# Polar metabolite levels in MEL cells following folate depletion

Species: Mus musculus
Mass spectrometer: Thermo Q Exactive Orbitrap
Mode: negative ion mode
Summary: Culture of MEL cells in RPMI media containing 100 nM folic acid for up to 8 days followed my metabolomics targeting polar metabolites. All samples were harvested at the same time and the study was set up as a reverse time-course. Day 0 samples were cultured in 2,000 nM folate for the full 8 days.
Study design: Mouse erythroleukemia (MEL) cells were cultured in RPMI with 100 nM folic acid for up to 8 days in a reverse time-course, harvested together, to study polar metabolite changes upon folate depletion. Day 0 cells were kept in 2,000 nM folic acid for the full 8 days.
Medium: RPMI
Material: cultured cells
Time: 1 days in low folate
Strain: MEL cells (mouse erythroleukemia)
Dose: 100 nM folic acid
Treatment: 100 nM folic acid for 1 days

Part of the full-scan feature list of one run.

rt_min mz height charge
11.63 142.981 2.5e4 -
11.63 274.951 2.3e4 -
11.67 351.058 4.0e5 1
11.67 194.906 1.3e5 -
11.67 226.997 1.2e5 -
11.67 359.044 9.2e4 -
11.67 125.900 8.4e4 -
11.67 431.101 6.3e4 -
11.67 175.032 6.3e4 -
11.67 295.032 4.9e4 -
11.67 238.021 4.9e4 -
11.67 174.955 4.7e4 -
11.67 501.218 4.4e4 -
11.67 174.963 4.0e4 -
11.67 158.945 4.0e4 -
11.67 336.900 3.9e4 -
11.67 250.948 3.8e4 -
11.67 132.868 3.8e4 -
11.67 163.062 3.6e4 -
11.67 380.049 3.4e4 -
11.67 158.010 3.3e4 -
11.67 155.072 2.9e4 -
11.67 204.914 2.9e4 -
11.67 222.916 2.8e4 -
11.67 228.932 2.7e4 -
11.67 238.128 2.5e4 -
11.67 140.979 2.3e4 -
11.67 154.063 2.3e4 -
11.71 175.018 9.9e4 -
11.71 254.016 8.3e4 -
11.71 188.940 6.0e4 -
11.71 149.010 5.9e4 -
11.71 300.048 4.8e4 -
11.71 135.045 4.3e4 -
11.71 197.958 4.0e4 -
11.71 276.933 4.0e4 -
11.71 156.067 3.9e4 -
11.71 487.202 3.8e4 -
11.71 114.937 3.6e4 -
11.71 298.915 3.1e4 -
11.71 364.986 3.0e4 -
11.71 208.935 3.0e4 -
11.71 184.062 2.9e4 -
11.71 86.025 2.7e4 -
11.71 164.984 2.3e4 -
11.75 312.009 2.9e5 -
11.75 338.068 6.1e4 -
11.75 272.884 3.0e4 -
11.75 328.060 2.8e4 -
11.79 390.983 3.4e5 1
11.79 389.986 8.9e4 -
11.79 143.035 8.1e4 -
11.79 256.978 7.1e4 -
11.79 189.005 5.9e4 -
11.79 288.085 4.9e4 -
11.79 273.484 3.7e4 -
11.79 110.036 3.4e4 -
11.79 139.052 2.9e4 -
11.79 163.113 2.7e4 -
11.79 929.305 2.4e4 -
11.79 175.087 2.4e4 -
11.79 505.963 2.3e4 -
11.79 248.974 2.3e4 -
11.83 252.478 4.0e5 2
11.83 386.017 2.8e5 1
11.83 244.471 2.0e5 -
11.83 356.977 1.4e5 -
11.83 187.025 1.2e5 -
11.83 253.476 6.6e4 -
11.83 380.545 6.3e4 -
11.83 125.900 6.0e4 -
11.83 274.058 5.9e4 -
11.83 509.934 5.4e4 1
11.83 166.044 4.7e4 -
11.83 521.941 4.3e4 -
11.83 137.036 3.6e4 -
11.83 173.082 3.1e4 -
11.83 235.122 2.5e4 -
11.87 343.009 5.3e5 1
11.87 244.953 4.1e5 -
11.87 322.931 1.8e5 -
11.87 405.074 1.4e5 -
11.87 359.003 1.2e5 -
11.87 258.922 8.9e4 -
11.87 306.051 5.9e4 -
11.87 549.549 5.4e4 2
11.87 407.987 5.3e4 -
11.87 468.960 4.6e4 -
11.87 355.981 4.6e4 -
11.87 140.036 4.4e4 -
11.87 112.936 4.1e4 -
11.87 744.089 3.9e4 -
11.87 342.096 3.5e4 -
11.87 138.942 3.5e4 -
11.87 239.141 3.3e4 -
11.87 221.155 3.1e4 -
11.87 127.052 2.8e4 -
11.87 170.978 2.8e4 -
11.87 118.051 2.7e4 -
11.91 633.131 5.0e5 1
11.91 452.084 4.5e5 1
11.91 236.024 3.3e5 -
11.91 306.571 3.3e5 2
11.91 306.068 2.7e5 1
11.91 225.538 2.2e5 -
11.91 338.006 1.5e5 -
11.91 210.034 1.1e5 -
11.91 655.113 1.1e5 1
11.91 649.101 7.8e4 -
11.91 226.943 7.8e4 -
11.91 639.139 7.7e4 -
11.91 152.535 6.3e4 -
11.91 203.044 5.4e4 -
11.91 203.057 5.0e4 -
11.91 636.135 4.2e4 -
11.91 160.062 3.5e4 -
11.91 323.063 3.5e4 -
11.91 87.045 3.4e4 -
11.91 304.062 3.2e4 -
11.91 219.052 3.0e4 -
11.91 340.994 2.9e4 -
11.91 474.065 2.7e4 -
11.91 174.963 2.6e4 -
11.91 154.088 2.5e4 -
11.95 275.089 2.3e5 -
11.95 308.979 8.5e4 -
11.95 367.067 4.3e4 -
11.95 667.069 4.0e4 -
11.95 188.021 3.9e4 -
11.95 677.095 3.8e4 -
11.95 709.125 3.1e4 -
11.95 671.081 2.7e4 -
11.95 117.056 2.7e4 -
11.95 337.042 2.4e4 -
11.99 293.535 1.7e5 -
11.99 198.955 1.5e5 -
11.99 175.019 6.3e4 -
11.99 269.249 5.4e4 -
11.99 276.020 4.7e4 -
11.99 267.036 4.2e4 -
11.99 212.003 3.6e4 -
11.99 185.082 3.5e4 -
11.99 257.968 3.3e4 -
11.99 610.062 3.3e4 -
11.99 242.962 3.0e4 -
11.99 104.036 2.9e4 -
12.02 261.073 4.3e5 1
12.02 270.940 3.5e5 -
12.02 281.016 2.4e5 -
12.02 278.999 1.3e5 -
12.02 349.043 1.2e5 -
12.02 262.954 7.6e4 -
12.02 673.158 5.4e4 -
12.02 90.993 4.5e4 -
12.06 287.954 3.1e5 -
12.06 209.977 2.8e5 -
12.06 366.928 2.0e5 -
12.06 232.010 1.7e5 -
12.06 289.950 1.5e5 -
12.06 229.047 1.2e5 -
12.06 132.995 1.2e5 -
12.06 89.992 1.2e5 -
12.06 348.918 1.1e5 -
12.06 269.943 9.2e4 -
12.06 314.947 8.6e4 -
12.06 138.988 8.3e4 -
12.06 558.040 8.0e4 -
12.06 290.947 7.3e4 -
12.06 211.972 6.1e4 -
12.06 110.970 5.8e4 -
12.06 212.970 5.3e4 -
12.06 278.003 4.3e4 -
12.06 114.952 3.5e4 -
12.06 160.026 3.4e4 -
12.06 146.025 2.7e4 -
12.10 95.980 2.8e5 -
12.10 417.023 1.0e5 -
12.10 125.900 9.9e4 -
12.10 439.089 5.2e4 -
12.10 144.946 4.3e4 -
12.10 511.948 3.1e4 -
12.10 86.025 3.0e4 -
12.10 508.934 2.9e4 -
12.10 102.028 2.8e4 -
12.14 493.947 4.7e5 2
12.14 518.958 2.7e5 1
12.14 258.976 1.9e5 -
12.14 259.951 1.2e5 -
12.14 158.926 1.1e5 -
12.14 482.933 9.2e4 -
12.14 264.943 9.1e4 -
12.14 522.942 7.9e4 -
12.14 500.961 7.7e4 -
12.14 505.433 7.0e4 1
12.14 564.954 6.2e4 -
12.14 168.082 6.2e4 -
12.14 372.985 6.1e4 -
12.14 501.935 5.5e4 -
12.14 512.923 5.3e4 2
12.14 260.861 3.3e4 -
12.14 155.072 3.2e4 -
12.18 323.030 3.9e5 1
12.18 421.961 3.6e5 2
12.18 520.909 3.5e5 -
12.18 526.913 2.3e5 -
12.18 111.020 2.0e5 -
12.18 392.905 1.8e5 -
12.18 414.973 1.7e5 -
12.18 338.969 1.6e5 -
12.18 240.978 1.4e5 -
12.18 359.990 1.3e5 -
12.18 844.936 1.2e5 -
12.18 398.957 1.2e5 -
12.18 174.938 1.1e5 -
12.18 304.983 1.1e5 -
12.18 306.998 9.5e4 -
12.18 360.960 9.3e4 -
12.18 282.954 8.8e4 -
12.18 211.002 7.8e4 -
12.18 432.952 7.7e4 -
12.18 125.900 7.5e4 -
12.18 241.012 7.2e4 -
12.18 320.978 7.0e4 -
12.18 130.999 5.7e4 -
12.18 299.956 5.4e4 -
12.18 260.968 5.3e4 -
12.18 542.890 4.9e4 -
12.18 200.987 4.4e4 -
12.18 84.749 3.3e4 -
12.18 505.460 2.3e4 -
12.22 415.957 3.5e5 -
12.22 678.991 2.1e5 -
12.22 302.967 1.9e5 -
12.22 169.493 1.8e5 2
12.22 437.926 1.7e5 -
12.22 200.994 1.4e5 -
12.22 190.948 1.3e5 -
12.22 296.991 1.1e5 -
12.22 376.936 1.1e5 -
12.22 176.917 1.0e5 -
12.22 246.978 9.9e4 -
12.22 190.933 8.7e4 -
12.22 380.959 7.7e4 -
12.22 138.980 7.5e4 -
12.22 199.171 7.0e4 -
12.22 194.937 7.0e4 -
12.22 187.098 5.3e4 -
12.22 700.971 5.3e4 -
12.22 168.013 5.2e4 -
12.22 515.926 4.7e4 -
12.22 376.947 4.4e4 -
12.22 90.028 4.2e4 -
12.22 580.930 4.0e4 -
12.22 185.119 3.6e4 -
12.26 87.009 5.3e5 -
12.26 196.924 4.5e5 -
12.26 85.030 4.1e5 -
12.26 118.942 3.7e5 -
12.26 375.039 3.2e5 -
12.26 98.956 3.1e5 -
12.26 391.034 3.0e5 1
12.26 217.017 2.7e5 -
12.26 138.971 2.0e5 -
12.26 272.042 1.8e5 -
12.26 458.939 1.3e5 -
12.26 264.953 1.2e5 -
12.26 602.899 1.1e5 -
12.26 152.918 1.0e5 -
12.26 409.045 1.0e5 -
12.26 296.999 9.2e4 -
12.26 105.936 9.0e4 -
12.26 195.927 8.6e4 -
12.26 390.038 8.6e4 -
12.26 171.140 8.3e4 -
12.26 374.043 7.9e4 -
12.26 196.932 7.6e4 -
12.26 115.077 6.6e4 -
12.26 142.981 5.2e4 -
12.26 335.990 5.1e4 -
12.26 252.982 4.7e4 -
12.26 228.967 4.7e4 -
12.26 250.987 4.5e4 -
12.26 134.916 4.0e4 -
12.26 141.020 4.0e4 -
12.26 97.960 3.9e4 -
12.26 359.955 3.7e4 -
12.26 265.467 3.6e4 -
12.30 231.000 3.7e5 1
12.30 213.002 2.1e5 -
12.30 191.090 1.6e5 -
12.30 216.910 1.3e5 -
12.30 191.005 9.5e4 -
12.30 191.109 8.9e4 -
12.30 190.952 7.3e4 -
12.30 216.020 7.2e4 -
12.30 363.036 5.5e4 -
12.30 218.945 5.4e4 -
12.30 232.989 5.3e4 -
12.30 157.087 5.3e4 -
12.30 126.989 5.1e4 -
12.30 136.940 5.1e4 -
12.30 158.935 4.5e4 -
12.30 114.996 4.4e4 -
12.30 191.051 3.9e4 -
12.30 163.062 3.9e4 -
12.33 191.008 2.5e5 -
12.33 463.005 7.7e4 -
12.33 119.035 6.3e4 -
12.33 310.969 6.1e4 -
12.33 113.000 6.0e4 -
12.33 73.030 5.0e4 -
12.33 127.040 4.5e4 -
12.33 168.999 3.9e4 -
12.33 326.189 3.6e4 -
12.37 191.012 4.0e5 -
12.37 183.996 3.2e5 -
12.37 371.976 2.7e5 -
12.37 295.996 1.5e5 -
12.37 154.999 8.2e4 -
12.37 191.110 5.9e4 -
12.37 244.060 3.9e4 -
12.37 159.067 2.9e4 -
12.37 382.954 2.7e4 -
12.37 579.947 2.4e4 -
12.41 365.038 1.9e5 -
12.41 525.928 1.1e5 1
12.41 205.036 1.0e5 -
12.41 191.035 1.0e5 -
12.41 493.455 7.1e4 -
12.41 462.068 5.8e4 -
12.41 220.179 3.6e4 -
12.41 184.498 3.5e4 -
12.41 212.003 3.2e4 -
12.41 221.083 2.4e4 -
12.45 521.959 1.1e5 -
12.45 537.936 8.2e4 -
12.45 230.530 7.1e4 -
12.45 519.925 6.0e4 -
12.45 322.046 5.4e4 -
12.45 210.973 5.2e4 -
12.45 259.459 5.1e4 -
12.45 252.970 5.0e4 -
12.45 421.469 4.9e4 -
12.45 336.328 4.1e4 -
12.45 541.907 3.6e4 -
12.45 265.021 3.5e4 -
12.45 308.073 3.4e4 -
12.45 261.474 3.0e4 -
12.45 504.446 2.9e4 -
12.45 175.062 2.8e4 -
12.45 514.940 2.4e4 -
12.49 252.469 3.9e5 -
12.49 260.475 2.2e5 2
12.49 301.532 1.6e5 -
12.49 390.983 1.5e5 -
12.49 264.976 1.2e5 -
12.49 125.900 8.0e4 -
12.49 281.481 4.6e4 -
12.49 157.051 3.5e4 -
12.49 511.939 3.4e4 -
12.49 299.465 2.7e4 -
12.53 450.950 1.3e5 -
12.53 312.009 7.9e4 -
12.53 374.968 7.3e4 -
12.53 314.008 2.6e4 -
12.53 221.155 2.5e4 -
12.53 233.031 2.4e4 -
12.53 346.057 2.4e4 -
12.53 133.087 2.4e4 -
12.57 399.012 1.7e5 -
12.57 199.002 5.0e4 -
12.61 319.032 8.6e4 -
12.61 191.007 7.4e4 -
12.61 500.973 6.2e4 -
12.61 131.083 4.2e4 -
12.61 174.948 4.1e4 -
12.61 368.057 4.0e4 -
12.61 197.959 4.0e4 -
12.61 72.970 3.4e4 -
12.61 169.992 2.9e4 -
12.61 173.082 2.7e4 -
12.61 197.007 2.7e4 -
12.61 402.274 2.4e4 -
12.65 130.015 3.3e4 -
12.69 130.088 1.6e5 -
12.69 191.012 1.5e5 -
12.69 189.005 1.2e5 -
12.69 156.943 9.5e4 -
12.69 125.900 7.1e4 -
12.69 385.064 5.5e4 -
12.69 148.034 4.2e4 -
12.69 127.898 3.9e4 -
12.69 132.868 3.2e4 -
12.69 191.108 2.9e4 -
12.73 247.010 3.4e5 1
12.73 99.009 3.0e5 -
12.73 87.009 2.7e5 -
12.73 429.022 8.6e4 -
12.73 422.089 6.5e4 -
12.73 307.081 4.5e4 -
